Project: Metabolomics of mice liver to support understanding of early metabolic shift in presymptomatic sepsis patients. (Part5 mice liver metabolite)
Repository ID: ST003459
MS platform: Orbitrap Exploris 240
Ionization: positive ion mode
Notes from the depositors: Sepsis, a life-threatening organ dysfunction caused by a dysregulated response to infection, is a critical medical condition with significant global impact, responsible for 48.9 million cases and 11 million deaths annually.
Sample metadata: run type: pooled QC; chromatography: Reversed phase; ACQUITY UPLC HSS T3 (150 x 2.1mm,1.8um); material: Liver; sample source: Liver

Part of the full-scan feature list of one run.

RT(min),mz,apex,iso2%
6.62,255.132,1.1e6,-
6.62,449.241,1.1e6,-
6.62,449.441,8.5e5,-
6.62,449.040,8.4e5,-
6.62,580.069,7.1e5,-
6.62,373.281,7.1e5,-
6.62,579.819,5.5e5,-
6.62,413.755,4.2e5,-
6.62,772.757,3.9e5,-
6.62,518.801,3.7e5,-
6.62,709.386,3.0e5,-
6.62,755.387,3.0e5,-
6.62,187.096,2.3e5,-
6.62,442.255,1.8e5,-
6.62,517.314,1.6e5,-
6.63,831.617,8.3e5,-
6.63,831.217,7.2e5,-
6.63,504.613,6.2e5,-
6.63,527.355,5.5e5,-
6.63,623.842,4.9e5,-
6.63,831.820,4.4e5,-
6.63,213.160,3.2e5,-
6.63,756.419,2.7e5,-
6.63,772.408,2.1e5,-
6.63,586.339,2.0e5,-
6.63,171.101,1.8e5,-
6.63,568.346,1.7e5,-
6.63,761.779,1.6e5,-
6.65,377.146,8.5e5,-
6.65,831.415,8.3e5,-
6.65,399.128,5.4e5,-
6.65,800.003,4.7e5,-
6.65,799.803,4.0e5,-
6.65,832.016,3.7e5,-
6.65,327.137,3.5e5,-
6.65,623.591,3.5e5,-
6.65,799.603,3.3e5,-
6.65,664.364,2.4e5,-
6.65,509.286,2.0e5,-
6.65,800.404,1.9e5,-
6.65,800.203,1.9e5,-
6.65,799.400,1.9e5,-
6.66,853.476,1.4e6,-
6.66,559.802,1.1e6,-
6.66,336.138,8.0e5,-
6.66,318.202,6.2e5,-
6.66,676.360,5.2e5,-
6.66,675.387,4.5e5,-
6.66,596.329,4.5e5,-
6.66,665.022,3.5e5,-
6.66,699.404,3.0e5,-
6.66,281.099,2.9e5,-
6.66,569.654,2.4e5,-
6.66,350.206,2.3e5,-
6.66,754.917,2.2e5,-
6.66,612.648,2.2e5,-
6.66,649.687,1.4e5,-
6.67,604.985,1.4e6,-
6.67,338.205,1.1e6,-
6.67,203.139,8.9e5,-
6.67,646.884,8.6e5,-
6.67,431.592,5.1e5,-
6.67,225.121,4.7e5,-
6.67,577.782,4.5e5,-
6.67,392.218,4.3e5,-
6.67,373.245,4.1e5,-
6.67,854.978,3.1e5,-
6.67,710.380,2.9e5,-
6.67,899.467,2.6e5,-
6.67,553.827,2.3e5,-
6.67,546.273,2.1e5,-
6.67,709.410,2.0e5,-
6.67,662.347,1.6e5,-
6.67,736.390,1.5e5,-
6.67,611.862,1.5e5,-
6.68,741.384,1.4e6,-
6.68,477.618,1.2e6,-
6.68,639.401,1.1e6,-
6.68,550.284,6.3e5,-
6.68,669.853,5.2e5,-
6.68,825.954,4.6e5,-
6.68,474.246,4.4e5,-
6.68,534.311,4.2e5,-
6.68,455.246,3.7e5,-
6.68,784.072,3.6e5,-
6.68,602.833,3.4e5,-
6.68,346.197,2.9e5,-
6.68,375.203,2.5e5,-
6.68,426.603,2.4e5,-
6.68,658.005,2.3e5,-
6.68,394.197,1.9e5,-
6.68,796.226,1.5e5,-
6.68,726.209,1.5e5,-
6.69,202.086,1.4e6,-
6.69,703.905,1.4e6,-
6.69,752.401,1.2e6,-
6.69,289.116,1.1e6,-
6.69,811.745,1.1e6,-
6.69,469.607,1.0e6,-
6.69,621.321,9.8e5,-
